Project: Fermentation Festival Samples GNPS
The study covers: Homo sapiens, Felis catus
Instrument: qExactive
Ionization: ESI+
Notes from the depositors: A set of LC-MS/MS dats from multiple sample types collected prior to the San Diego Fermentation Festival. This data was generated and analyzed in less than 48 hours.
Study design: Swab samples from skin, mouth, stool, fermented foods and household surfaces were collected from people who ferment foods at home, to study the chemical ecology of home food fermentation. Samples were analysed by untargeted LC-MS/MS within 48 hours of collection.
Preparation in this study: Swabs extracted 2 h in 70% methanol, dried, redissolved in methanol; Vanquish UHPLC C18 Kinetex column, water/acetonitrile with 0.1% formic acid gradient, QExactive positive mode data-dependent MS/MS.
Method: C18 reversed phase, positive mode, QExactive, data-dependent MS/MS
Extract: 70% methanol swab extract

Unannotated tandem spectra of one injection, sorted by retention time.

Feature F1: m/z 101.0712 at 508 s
    101.0348  423
    101.0713  999
    101.0791  136
    101.1076  319

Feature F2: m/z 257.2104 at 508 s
    103.0757  115
    109.1014  461
    117.0912  41
    123.1168  112
    165.1638  42
    183.1742  179
    201.1843  240
    257.2106  999

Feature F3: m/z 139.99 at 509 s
    116.9720  999
    122.0714  344
    123.0914  58

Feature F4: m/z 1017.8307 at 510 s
    507.4030  390
    533.4170  999

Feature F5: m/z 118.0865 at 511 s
    100.1124  176
    118.0864  999

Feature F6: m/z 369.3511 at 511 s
    105.0701  182
    107.0858  192
    109.1014  523
    111.1169  121
    119.0857  152
    121.1013  225
    123.1169  234
    133.1010  243
    135.1167  619
    147.1166  999
    149.1324  302
    161.1323  869
    163.1478  138
    175.1478  377
    189.1637  181
    203.1794  171
    215.1790  215
    229.1948  131
    243.2103  209
    259.2413  194
    287.2733  127
    369.3507  993

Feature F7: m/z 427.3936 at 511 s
    107.0857  340
    109.1014  635
    119.0857  224
    121.1012  412
    123.1169  442
    133.1009  230
    135.1167  444
    137.1323  330
    147.1167  209
    149.1322  480
    159.1169  174
    161.1321  369
    163.1478  323
    173.1321  201
    175.1479  306
    179.1428  174
    187.1482  229
    189.1637  285
    191.1794  186
    215.1791  532
    229.1947  526
    409.3819  999

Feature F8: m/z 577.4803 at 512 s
    227.2002  395
    228.2038  255
    321.2390  201
    577.4826  999

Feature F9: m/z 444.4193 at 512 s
    105.0701  161
    107.0857  701
    109.1014  999
    111.1169  149
    119.0855  235
    121.1013  683
    123.1169  411
    133.1013  330
    135.1168  849
    137.1323  364
    145.1015  75
    147.1167  221
    149.1323  433
    159.1169  155
    161.1317  298
    163.1479  258
    175.1480  233
    177.1638  151
    187.1479  149
    189.1635  211
    191.1792  382
    229.1946  64

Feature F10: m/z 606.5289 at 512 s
    199.1688  138
    227.2003  999

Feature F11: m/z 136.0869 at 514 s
    109.0112  21
    109.0763  272
    119.0605  70
    121.0639  16
    134.0834  13
    136.0867  999

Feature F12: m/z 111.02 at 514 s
    110.0715  34
    111.0443  18
    111.0553  12
    111.0675  28
    111.0918  999

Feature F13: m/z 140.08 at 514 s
    116.9720  999
    122.0713  508
    123.0553  45
    123.0916  129
    140.0816  694

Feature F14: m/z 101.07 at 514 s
    101.0349  548
    101.0713  999
    101.0792  150
    101.1077  446

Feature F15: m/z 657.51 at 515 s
    117.0910  9
    319.2235  209
    321.2393  135
    337.2730  31
    339.2885  26
    345.2029  51
    375.2497  71
    377.2652  47
    657.5054  999

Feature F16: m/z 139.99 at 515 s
    116.9720  999
    122.0713  501
    123.0555  48
    123.0918  102

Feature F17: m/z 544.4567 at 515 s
    109.1013  351
    123.1168  42
    127.1117  766
    155.1428  127
    183.1741  254
    327.2523  509
    355.2833  213
    383.3148  999
    411.3456  51

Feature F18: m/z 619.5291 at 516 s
    107.0857  513
    109.1015  999
    119.0862  234
    121.1012  703
    123.1169  648
    133.0857  225
    133.1013  216
    135.1165  669
    137.1322  255
    147.1165  227
    149.1326  491
    173.1319  167
    175.1480  151
    208.8633  153
    255.2313  545
    269.2472  651
    283.2631  616
    321.2400  165
    341.3048  456
    527.4807  821
    545.4902  214
    601.5163  264

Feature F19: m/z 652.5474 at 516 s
    101.0600  88
    107.0858  138
    109.1012  252
    111.1172  88
    119.0854  96
    121.1012  290
    123.1170  99
    133.1011  98
    135.1167  249
    137.1324  91
    147.1165  151
    149.1322  129
    153.1271  138
    161.1326  82
    163.1480  138
    243.2102  88
    261.2204  205
    279.2311  169
    337.2728  246
    339.2888  999
    353.2685  83
    617.5145  90

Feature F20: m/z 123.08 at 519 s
    123.0793  999
    123.0917  669
    123.1170  67

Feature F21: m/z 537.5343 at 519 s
    281.2948  216
    282.2786  999
    299.3057  119

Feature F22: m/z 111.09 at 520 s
    110.0716  41
    111.0446  20
    111.0554  13
    111.0677  18
    111.0919  999

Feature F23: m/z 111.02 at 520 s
    102.9566  999

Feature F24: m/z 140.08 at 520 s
    116.9721  999
    122.0715  265
    123.0919  85
    140.0818  408

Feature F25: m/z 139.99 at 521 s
    116.9721  999
    122.0714  216
    123.0916  66

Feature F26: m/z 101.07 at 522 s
    101.0349  754
    101.0611  127
    101.0712  999
    101.0792  185
    101.1077  553

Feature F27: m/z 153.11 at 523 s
    110.0716  188
    111.0801  91
    111.0920  247
    112.0872  999
    117.9597  46
    136.0869  325
    153.1134  725

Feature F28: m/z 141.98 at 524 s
    100.0509  564
    100.0873  193
    100.9572  127
    113.9638  136
    118.9675  999
    125.1070  78

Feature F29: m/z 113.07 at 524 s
    113.0603  156
    113.0713  566
    113.0835  104
    113.0904  721
    113.1075  999

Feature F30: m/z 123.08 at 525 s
    123.0667  127
    123.0793  999
    123.0918  642
    123.1166  162

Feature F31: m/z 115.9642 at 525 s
    115.9643  385
    116.0162  53
    116.0708  115
    116.1072  279
    116.1436  999

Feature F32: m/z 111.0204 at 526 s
    102.9566  999
    106.0153  906

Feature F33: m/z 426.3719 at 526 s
    105.0701  47
    109.1012  67
    123.1167  55
    133.1012  51
    135.1166  46
    145.1010  86
    147.1167  97
    159.1166  404
    161.1323  103
    173.1321  96
    175.1480  53
    185.1322  52
    199.1480  59
    213.1633  62
    218.1540  88
    219.2104  51
    241.1948  63
    255.2100  105
    367.3354  856
    384.3617  791
    385.3449  80
    426.3722  999

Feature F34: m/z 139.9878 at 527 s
    116.9721  999
    122.0714  146
    123.0916  48

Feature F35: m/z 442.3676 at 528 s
    102.9119  36
    105.0701  56
    107.0496  90
    109.1016  46
    123.1167  40
    157.1013  372
    159.1162  79
    163.1107  48
    164.1066  63
    185.1323  58
    216.1369  42
    239.1784  41
    247.2422  49
    253.1929  159
    365.3188  657
    382.3447  253
    383.3292  451
    400.3576  287
    424.3593  357
    442.3679  999

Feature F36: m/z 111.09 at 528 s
    102.9564  5
    111.0919  999

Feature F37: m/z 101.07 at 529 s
    101.0349  687
    101.0713  999
    101.0791  146
    101.1076  475

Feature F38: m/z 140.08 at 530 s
    116.9720  999
    122.0713  176
    123.0916  45
    140.0817  235

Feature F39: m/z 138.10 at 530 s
    110.0714  14
    111.0919  87
    121.0761  339
    138.1023  999

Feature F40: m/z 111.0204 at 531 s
    110.0713  39
    111.0442  8
    111.0557  11
    111.0675  21
    111.0919  999

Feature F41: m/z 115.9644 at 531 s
    115.9643  529
    116.0707  101
    116.0982  81
    116.1073  390
    116.1436  999

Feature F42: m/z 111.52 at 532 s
    100.9570  999

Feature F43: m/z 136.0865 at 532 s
    107.0608  13
    109.0108  56
    109.0764  278
    119.0607  76
    121.0506  12
    121.0647  14
    136.0868  999

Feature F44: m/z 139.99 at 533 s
    116.9720  999
    122.0714  198
    123.0913  55

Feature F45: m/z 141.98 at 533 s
    100.0508  560
    100.0872  138
    100.9570  99
    113.9638  183
    118.9675  999
    125.1074  67

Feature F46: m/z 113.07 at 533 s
    102.9543  48
    106.9154  34
    113.0713  999

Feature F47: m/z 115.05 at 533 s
    115.0504  785
    115.0755  244
    115.0869  350
    115.0950  999
    115.1231  261

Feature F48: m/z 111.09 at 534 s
    102.9565  12
    106.0149  6
    111.0918  999

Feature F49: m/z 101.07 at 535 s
    101.0349  690
    101.0713  999
    101.0792  179
    101.1077  465

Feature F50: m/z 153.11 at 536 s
    101.0118  89
    110.0715  176
    111.0799  73
    111.0918  211
    112.0871  999
    117.9597  183
    135.9701  77
    136.0868  317
    140.9751  46
    153.1133  602

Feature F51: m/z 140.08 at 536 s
    116.9720  999
    122.0713  201
    123.0917  63
    140.0817  335

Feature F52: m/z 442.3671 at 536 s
    105.0700  37
    107.0494  75
    107.0853  22
    109.1015  39
    135.1169  23
    145.1006  23
    157.1011  324
    159.1166  93
    163.1116  27
    164.1067  36
    197.1322  39
    199.1474  33
    211.1498  26
    216.1384  32
    219.2097  27
    253.1938  33
    365.3197  441
    382.3459  214
    383.3305  336
    400.3569  265
    424.3557  302
    442.3676  999

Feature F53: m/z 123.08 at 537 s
    123.0565  39
    123.0794  999
    123.0917  675
    123.1166  149

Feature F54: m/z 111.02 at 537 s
    110.0714  39
    111.0442  7
    111.0678  21
    111.0919  999

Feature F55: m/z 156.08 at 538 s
    110.0715  999
    114.0665  136
    139.0739  207
    156.0789  139

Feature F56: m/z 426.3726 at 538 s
    107.0857  52
    109.1010  58
    111.1169  51
    121.1014  54
    133.1008  64
    145.1008  95
    147.1167  116
    159.1166  461
    161.1324  139
    173.1322  130
    199.1475  71
    213.1626  69
    218.1536  98
    219.2101  65
    227.1788  51
    241.1947  94
    247.2423  55
    255.2096  103
    367.3352  905
    384.3616  795
    385.3456  78
    426.3723  999

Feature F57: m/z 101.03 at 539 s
    101.0348  698
    101.0713  999
    101.0792  181
    101.1076  417

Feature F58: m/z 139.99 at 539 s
    116.9720  999
    122.0713  228
    123.0916  78

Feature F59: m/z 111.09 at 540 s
    110.0715  39
    111.0441  8
    111.0675  27
    111.0919  999

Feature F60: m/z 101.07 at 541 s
    101.0349  658
    101.0714  999
    101.0793  170
    101.1077  440
